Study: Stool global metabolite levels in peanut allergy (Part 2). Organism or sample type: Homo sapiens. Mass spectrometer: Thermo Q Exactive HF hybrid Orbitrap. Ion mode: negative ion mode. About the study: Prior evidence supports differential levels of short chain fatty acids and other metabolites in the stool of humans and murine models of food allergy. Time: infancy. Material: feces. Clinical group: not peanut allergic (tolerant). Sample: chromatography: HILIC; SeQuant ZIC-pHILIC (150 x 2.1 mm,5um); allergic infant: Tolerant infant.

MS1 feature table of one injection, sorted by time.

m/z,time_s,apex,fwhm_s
93.0002,242,7.6e4,15
166.9779,242,7.5e4,12
269.1393,242,5.8e4,17
165.0403,242,5.3e4,8
103.9978,242,5.1e4,10
145.0501,242,4.6e4,10
115.0392,243,1.4e5,18
96.9687,243,9.6e4,17
114.9351,243,6.7e4,10
93.0178,243,5.9e4,10
98.9657,243,4.8e4,21
432.9804,245,6.3e4,19
129.0912,245,5.7e4,35
86.3645,245,4.1e4,10
89.0384,245,3.8e4,23
121.7885,245,3.4e4,27
77.8399,245,3.0e4,15
255.2328,247,1.8e5,104
246.0077,247,1.1e5,24
430.2650,247,7.3e4,23
509.3489,247,6.2e4,24
107.8795,247,5.7e4,13
121.7848,247,3.4e4,14
127.0757,249,1.5e5,11
261.1247,249,5.2e4,6
618.3704,249,4.9e4,11
202.0540,249,4.9e4,16
135.0722,250,1.2e5,26
88.0393,250,1.1e5,24
91.0697,250,9.0e4,29
761.3960,250,7.6e4,21
335.0986,252,7.9e4,10
114.9354,252,6.6e4,15
132.0559,252,6.0e4,13
189.0762,252,5.8e4,11
101.0451,252,5.7e4,32
201.1241,252,5.5e4,8
134.0354,252,4.9e4,22
803.2953,252,4.7e4,16
184.4844,252,2.8e4,11
215.1398,253,1.8e5,55
399.0021,253,1.3e5,33
114.0551,253,5.5e4,8
430.9836,253,5.2e4,26
102.0549,253,4.9e4,8
244.1131,255,8.6e4,20
98.0237,255,8.3e4,15
235.1703,255,7.5e4,11
354.1125,255,6.2e4,8
152.0381,255,5.2e4,20
86.0235,255,5.1e4,11
158.9244,256,1.7e5,15
461.9972,256,1.3e5,38
100.8190,256,1.1e5,10
166.0980,256,9.1e4,19
398.0080,256,5.3e4,17
439.2703,256,5.3e4,7
262.0599,256,4.3e4,29
101.3012,258,1.3e5,22
101.0230,258,1.3e5,31
132.0481,258,8.5e4,7
96.9687,258,7.8e4,31
115.0392,259,8.7e4,11
257.1307,259,7.8e4,6
171.0656,259,6.9e4,29
111.0190,259,6.3e4,7
269.0592,259,5.4e4,14
96.2298,259,5.1e4,9
86.3672,259,4.9e4,6
143.1071,261,1.6e5,15
189.0381,261,1.1e5,39
220.0611,261,9.7e4,46
158.0817,261,8.3e4,26
171.1020,261,7.0e4,30
114.0551,261,6.2e4,10
196.4043,261,4.8e4,8
146.9651,261,4.0e4,17
162.0191,262,1.8e5,17
283.2641,262,1.5e5,118
135.0728,262,1.2e5,17
91.0701,262,9.5e4,17
459.0064,262,8.4e4,7
91.0383,262,8.2e4,36
98.0238,262,7.3e4,13
396.0115,262,6.1e4,4
174.9854,262,5.3e4,11
225.1309,262,4.8e4,11
107.8828,262,4.1e4,26
77.9452,262,4.0e4,23
86.3653,262,3.7e4,22
96.2286,262,3.3e4,27
144.0449,264,9.3e4,10
222.0909,264,7.9e4,35
129.0550,264,6.6e4,14
122.0320,264,6.0e4,8
101.2822,264,5.0e4,24
100.8380,264,4.7e4,13
121.7927,264,3.5e4,13
181.0500,264,3.0e4,20
192.0773,265,7.9e4,18
111.0193,265,7.5e4,5
321.1458,265,5.7e4,8
138.0552,265,4.8e4,17
343.2123,265,4.6e4,17
257.0334,265,4.4e4,9
165.0404,265,4.2e4,11
227.1397,266,1.2e5,100
220.0540,266,4.3e4,34
461.0035,267,4.8e4,7
196.0103,267,4.3e4,8
107.0353,267,4.2e4,12
80.9640,267,3.9e4,40
164.8993,269,1.6e5,12
407.4330,269,1.2e5,9
91.0388,269,1.1e5,29
245.9900,269,5.5e4,12
146.0242,269,4.8e4,26
150.0304,269,4.5e4,23
241.0717,269,4.3e4,12
161.0814,269,3.9e4,7
251.1126,269,3.4e4,7
100.8191,270,1.3e5,21
286.1770,270,8.6e4,33
118.0581,270,6.1e4,7
109.0397,270,5.5e4,15
198.0403,270,5.4e4,20
172.0973,270,4.5e4,14
96.9762,270,4.5e4,7
90.9702,270,4.4e4,14
185.9959,270,4.3e4,11
87.0077,270,3.8e4,11
134.0836,270,3.7e4,17
103.0644,272,1.7e5,11
166.9564,272,5.8e4,8
437.2543,272,4.0e4,13
100.0395,272,4.0e4,8
107.8864,272,3.1e4,26
169.0975,273,3.8e4,11
75.0076,273,3.5e4,8
222.5927,273,3.4e4,20
422.2635,273,3.2e4,12
83.0239,274,4.8e4,16
143.0708,274,4.7e4,18
296.6169,274,4.4e4,12
439.2704,274,4.2e4,13
321.0825,274,3.3e4,22
173.0448,274,3.2e4,4
114.9354,276,1.2e5,11
118.0582,276,8.0e4,13
361.2229,276,7.6e4,17
129.0548,276,6.8e4,14
103.0665,276,6.2e4,23
244.1187,276,5.9e4,9
271.6255,276,5.3e4,16
234.1690,276,4.4e4,14
93.0179,276,4.3e4,14
133.0862,276,4.3e4,8
115.0392,276,4.1e4,8
122.9666,276,3.8e4,10
124.0006,276,3.7e4,6
116.9332,276,3.4e4,5
85.0284,276,3.4e4,16
256.2360,276,3.3e4,9
125.8987,276,3.2e4,12
207.0675,276,2.9e4,5
144.0448,277,7.9e4,17
351.0211,277,5.5e4,13
98.0237,277,5.1e4,19
222.0917,277,4.1e4,12
184.9670,277,3.0e4,5
177.0222,277,3.0e4,16
239.0922,277,2.9e4,8
143.1070,278,1.8e5,57
73.0284,278,1.2e5,41
165.9786,278,4.0e4,17
107.9331,278,3.5e4,5
126.9352,278,3.5e4,8
224.0925,278,3.2e4,11
100.8380,278,2.9e4,6
123.9012,279,7.7e4,12
199.0761,279,6.6e4,10
74.9896,279,4.9e4,40
157.0864,279,3.4e4,11
235.1086,279,3.2e4,25
130.0866,281,8.5e4,16
381.2282,281,8.0e4,26
239.0485,281,4.2e4,21
125.8995,281,3.8e4,8
425.2816,281,3.4e4,5
653.3394,281,3.2e4,5
127.0757,281,3.2e4,5
122.0321,281,3.2e4,5
114.9355,282,1.2e5,11
105.9349,282,6.6e4,9
90.9700,282,4.8e4,46
103.9980,282,4.5e4,12
99.0441,282,4.4e4,18
218.0932,282,3.1e4,18
304.0784,283,1.3e5,21
194.0453,283,8.3e4,13
